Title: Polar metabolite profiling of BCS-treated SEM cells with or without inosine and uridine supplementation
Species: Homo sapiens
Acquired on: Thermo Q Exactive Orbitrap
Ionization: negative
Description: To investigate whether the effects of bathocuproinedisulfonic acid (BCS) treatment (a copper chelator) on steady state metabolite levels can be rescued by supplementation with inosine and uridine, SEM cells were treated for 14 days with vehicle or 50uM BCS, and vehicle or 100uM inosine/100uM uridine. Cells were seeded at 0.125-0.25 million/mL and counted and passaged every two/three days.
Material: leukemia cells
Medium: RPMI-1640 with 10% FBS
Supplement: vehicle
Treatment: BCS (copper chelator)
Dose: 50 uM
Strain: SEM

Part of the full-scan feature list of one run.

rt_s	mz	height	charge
754	521.983	9.2e5	1
754	289.020	4.2e5	1
754	159.031	3.2e5	-
754	309.046	6.9e4	-
754	175.034	6.7e4	-
754	258.025	5.9e4	-
754	118.006	4.8e4	-
754	268.046	4.7e4	-
754	119.036	3.8e4	-
754	272.471	3.3e4	-
754	266.981	2.9e4	-
754	295.067	2.8e4	-
755	87.009	4.6e5	-
755	231.015	2.6e5	-
755	504.984	8.7e4	-
755	379.006	6.0e4	-
755	373.041	3.8e4	-
755	313.997	3.4e4	-
755	267.036	3.4e4	-
755	138.972	3.2e4	-
755	239.141	3.1e4	-
756	245.030	3.7e5	1
756	544.953	1.2e5	-
756	185.970	1.2e5	-
756	154.063	7.8e4	-
756	187.997	6.5e4	-
756	240.052	5.7e4	-
756	565.935	5.5e4	-
756	490.874	5.2e4	-
756	449.038	5.0e4	-
756	327.857	3.3e4	-
757	169.015	2.7e5	-
757	205.000	1.1e5	-
757	198.018	4.3e4	-
757	197.010	3.7e4	-
757	439.073	3.6e4	-
757	261.966	3.1e4	-
757	100.004	2.9e4	-
759	378.037	1.0e5	-
759	167.000	9.6e4	-
759	466.975	6.8e4	-
759	243.015	5.0e4	-
759	557.081	3.8e4	-
760	285.025	1.8e5	-
760	231.955	8.9e4	-
760	153.021	6.8e4	-
760	509.059	5.6e4	-
760	397.043	4.9e4	-
760	403.052	4.2e4	-
760	424.054	3.9e4	-
761	379.032	3.7e5	1
761	303.036	3.6e5	1
761	112.990	3.5e5	-
761	199.009	1.6e5	-
761	187.026	1.6e5	-
761	185.010	1.4e5	-
761	231.051	1.2e5	-
761	139.005	1.2e5	-
761	208.977	8.6e4	-
761	144.003	7.4e4	-
761	202.984	5.3e4	-
761	493.064	4.7e4	-
761	127.041	3.7e4	-
761	154.964	3.3e4	-
761	88.040	3.1e4	-
762	140.984	2.5e5	-
762	369.008	8.5e4	-
762	210.987	7.0e4	-
762	286.971	4.3e4	-
762	265.056	4.3e4	-
762	121.042	4.0e4	-
762	155.036	3.9e4	-
762	541.085	3.7e4	-
762	143.036	3.5e4	-
762	86.758	2.7e4	-
763	229.959	8.0e5	1
763	124.989	4.7e5	-
763	157.015	2.4e5	-
763	219.015	1.8e5	-
763	335.026	8.3e4	-
763	96.985	5.3e4	-
763	166.045	4.5e4	-
763	790.941	4.0e4	-
763	244.994	3.7e4	-
763	201.005	3.6e4	-
763	408.059	3.3e4	-
763	139.016	2.9e4	-
765	143.000	1.1e6	-
765	229.036	5.3e4	-
765	461.057	3.4e4	-
765	343.031	3.3e4	-
765	329.855	3.1e4	-
765	523.987	2.7e4	-
765	154.964	2.5e4	-
765	186.042	2.4e4	-
766	99.009	6.4e5	1
766	346.042	4.5e4	-
766	567.065	4.0e4	-
766	151.041	3.5e4	-
766	94.030	3.3e4	-
767	138.969	7.9e4	-
767	113.979	4.9e4	-
767	130.089	3.7e4	-
767	125.993	3.3e4	-
767	205.036	2.8e4	-
767	135.046	2.4e4	-
768	187.967	6.4e5	1
768	143.977	3.5e5	-
768	301.020	9.9e4	-
768	235.010	6.1e4	-
768	584.977	5.7e4	-
768	422.996	5.6e4	-
768	171.031	4.8e4	-
768	365.975	3.5e4	-
768	120.974	3.1e4	-
768	187.062	3.0e4	-
768	345.047	2.2e4	-
769	220.937	3.6e4	-
769	317.051	3.5e4	-
769	269.212	2.3e4	-
771	241.036	4.4e4	-
771	263.041	3.2e4	-
771	336.058	3.1e4	-
772	71.014	1.6e5	-
772	591.084	7.9e4	-
772	281.015	3.9e4	-
772	277.020	3.7e4	-
772	415.052	3.3e4	-
772	659.092	3.3e4	-
772	505.064	2.6e4	-
773	307.031	3.4e5	1
773	175.017	5.5e4	-
773	132.032	5.3e4	-
773	279.036	3.0e4	-
773	491.048	2.9e4	-
773	92.027	2.8e4	-
773	250.948	2.4e4	-
774	100.004	2.6e4	-
775	389.017	7.6e4	-
775	291.981	4.3e4	-
775	246.953	4.1e4	-
775	130.016	3.5e4	-
775	328.031	3.5e4	-
775	406.031	3.4e4	-
777	145.016	1.1e6	1
777	365.036	1.6e5	-
777	72.993	1.2e5	-
777	170.995	5.3e4	-
777	369.959	4.7e4	-
777	448.932	4.5e4	-
777	128.984	4.0e4	-
777	372.026	3.3e4	-
777	363.021	3.3e4	-
777	311.880	3.2e4	-
777	170.944	3.2e4	-
777	146.995	2.7e4	-
777	154.961	2.6e4	-
778	367.052	5.0e5	1
778	161.010	4.5e5	-
778	83.014	2.0e5	-
778	370.955	1.5e5	-
778	373.022	1.0e5	-
779	521.059	2.0e5	-
779	292.978	1.6e5	-
779	394.986	6.6e4	-
779	520.062	5.1e4	-
779	160.026	3.4e4	-
779	290.967	2.8e4	-
779	204.914	2.7e4	-
779	215.001	2.0e4	-
780	180.976	4.6e4	-
780	116.008	4.2e4	-
780	398.956	3.2e4	-
781	186.989	5.2e4	-
781	391.052	3.4e4	-
781	125.037	3.2e4	-
783	198.987	3.3e4	-
784	319.031	3.7e5	1
784	142.016	5.8e4	-
784	210.034	3.9e4	-
785	389.985	3.9e4	-
785	241.218	3.6e4	-
786	343.031	4.9e4	-
786	522.062	4.4e4	-
786	128.529	3.4e4	-
786	121.001	2.9e4	-
786	206.031	2.5e4	-
787	345.058	7.2e5	1
787	216.052	1.9e5	-
787	440.011	1.0e5	1
787	172.063	8.3e4	-
787	175.018	6.3e4	-
787	358.018	4.3e4	-
787	537.054	4.0e4	-
787	143.036	3.5e4	-
787	172.933	3.4e4	-
787	243.051	3.1e4	-
787	111.030	3.0e4	-
789	159.529	2.1e5	2
789	146.047	1.0e5	-
789	424.036	7.8e4	-
789	502.013	7.5e4	-
789	284.041	7.0e4	-
789	663.116	5.4e4	-
789	124.005	3.6e4	-
789	130.016	3.1e4	-
789	367.040	3.0e4	-
790	342.044	4.2e5	1
790	418.030	1.8e5	-
790	373.041	1.7e5	-
790	364.026	1.4e5	-
790	461.993	6.6e4	-
790	505.064	5.3e4	-
790	210.992	4.4e4	-
790	196.062	4.2e4	-
790	398.967	3.7e4	-
790	167.995	2.5e4	-
791	240.052	5.1e5	1
791	419.047	3.6e5	-
791	165.020	2.6e5	-
791	382.965	1.7e5	-
791	372.971	1.1e5	-
791	425.037	6.0e4	-
791	386.008	4.7e4	-
791	467.068	4.4e4	-
791	685.099	4.0e4	-
791	375.057	3.6e4	-
791	277.020	3.3e4	-
791	237.004	3.2e4	-
791	341.073	3.2e4	-
791	235.171	3.2e4	-
791	88.040	3.1e4	-
791	495.080	2.9e4	-
791	127.042	2.8e4	-
792	209.010	3.0e5	1
792	321.047	1.5e5	-
792	335.062	5.6e4	-
792	635.092	4.8e4	-
792	261.061	4.2e4	-
792	523.074	3.6e4	-
792	293.997	3.6e4	-
792	415.052	2.6e4	-
793	187.959	1.2e5	-
793	331.844	6.0e4	-
793	374.044	5.1e4	-
793	116.008	3.8e4	-
793	436.081	3.8e4	-
793	201.982	3.6e4	-
793	194.928	3.5e4	-
793	355.052	3.3e4	-
793	437.057	3.2e4	-
793	281.249	2.8e4	-
793	333.841	2.8e4	-
795	231.948	1.0e6	1
795	257.030	2.2e5	-
795	479.068	1.1e5	-
795	570.998	8.9e4	-
795	329.846	6.7e4	-
795	420.050	6.1e4	-
795	356.976	5.8e4	-
795	215.020	5.0e4	-
795	461.057	4.4e4	-
795	189.956	4.4e4	-
795	487.073	3.7e4	-
795	226.000	3.4e4	-
795	467.049	3.0e4	-
795	715.944	2.8e4	-
795	140.967	2.5e4	-
796	239.020	5.0e4	-
796	199.026	4.4e4	-
796	318.047	3.8e4	-
796	164.029	3.3e4	-
796	314.007	3.2e4	-
796	263.041	2.8e4	-
796	125.037	2.8e4	-
796	258.008	2.6e4	-
797	284.268	7.5e4	-
797	178.999	6.0e4	-
797	269.212	4.3e4	-
797	234.948	3.4e4	-
797	265.148	3.0e4	-
797	226.182	2.8e4	-
797	153.993	2.6e4	-
798	533.078	7.0e4	-
798	394.938	6.7e4	-
798	175.087	3.2e4	-
798	240.871	2.7e4	-
798	504.930	2.7e4	-
799	435.078	2.2e5	-
799	433.062	8.3e4	-
799	431.047	7.5e4	-
799	126.987	2.5e4	-
799	363.996	2.3e4	-
801	275.041	7.5e5	1
801	197.010	1.3e5	-
801	189.041	4.0e4	-
801	197.997	3.6e4	-
801	323.026	2.5e4	-
801	468.958	2.2e4	-
802	148.035	9.2e4	-
802	175.018	6.5e4	-
802	346.042	3.0e4	-
803	227.021	1.9e5	1
803	273.061	8.8e4	-
803	152.982	4.6e4	-
803	174.964	4.1e4	-
803	305.015	3.2e4	-
803	194.941	3.1e4	-
803	375.057	2.7e4	-
803	401.057	2.5e4	-
803	394.753	2.5e4	-
803	383.968	2.3e4	-
803	345.047	2.3e4	-
803	123.058	2.2e4	-
804	163.075	9.7e4	-
804	385.042	5.0e4	-
804	219.042	2.7e4	-
804	183.031	2.4e4	-
804	121.001	2.4e4	-
806	291.072	6.8e4	-
806	210.034	3.9e4	-
806	154.961	2.3e4	-
807	145.100	6.2e4	-
807	201.041	3.7e4	-
807	235.171	3.2e4	-
807	140.967	3.1e4	-
807	194.928	2.5e4	-
808	351.057	3.6e4	-
809	314.006	3.3e4	-
809	206.031	2.6e4	-
809	341.073	2.3e4	-
809	236.912	2.2e4	-
809	177.093	1.9e4	-
810	153.114	1.2e5	-
810	359.026	1.0e5	-
810	398.956	3.1e4	-
810	238.892	2.2e4	-
812	393.031	6.6e4	-
812	127.042	2.9e4	-
812	331.067	2.1e4	-
813	311.005	3.9e4	-
813	201.005	2.1e4	-
813	128.012	2.1e4	-
813	204.031	2.0e4	-
814	395.000	3.3e4	-
814	124.005	3.2e4	-
814	365.975	2.5e4	-
814	164.029	2.2e4	-
814	169.026	1.7e4	-
815	147.031	1.2e6	-
815	100.012	3.4e4	-
815	445.062	3.3e4	-
815	365.994	2.4e4	-
815	341.109	2.4e4	-
816	331.031	3.4e5	1
816	273.025	2.2e5	1
816	312.008	1.2e5	-
816	311.880	3.4e4	-
816	221.083	3.2e4	-
816	185.156	2.7e4	-
816	394.757	2.3e4	-
818	259.009	2.3e5	1
818	315.000	6.3e4	-
818	370.042	4.0e4	-
818	201.982	2.7e4	-
818	231.015	2.1e4	-
818	182.006	1.7e4	-
819	231.051	3.1e4	-
819	205.000	2.2e4	-
820	111.010	5.5e5	-
820	336.057	2.0e5	1
820	175.033	7.1e4	-
820	153.993	3.0e4	-
820	130.052	2.7e4	-
820	269.030	2.5e4	-
821	380.047	7.2e4	-
821	288.950	6.7e4	-
821	479.049	4.0e4	-
821	395.046	3.5e4	-
822	229.036	3.9e4	-
822	173.047	3.9e4	-
822	216.993	3.8e4	-
822	175.087	3.4e4	-
822	157.052	3.1e4	-
822	244.906	2.8e4	-
822	168.083	2.6e4	-
822	136.864	2.4e4	-
822	395.174	2.3e4	-
822	194.047	1.9e4	-
824	100.004	2.9e4	-
824	222.983	2.6e4	-
824	463.072	2.6e4	-
824	135.021	2.4e4	-
824	247.046	1.8e4	-
825	369.008	5.4e4	-
825	156.003	3.0e4	-
826	285.025	2.9e5	1
827	112.989	2.8e5	-
827	333.046	1.9e5	1
827	301.020	8.5e4	-
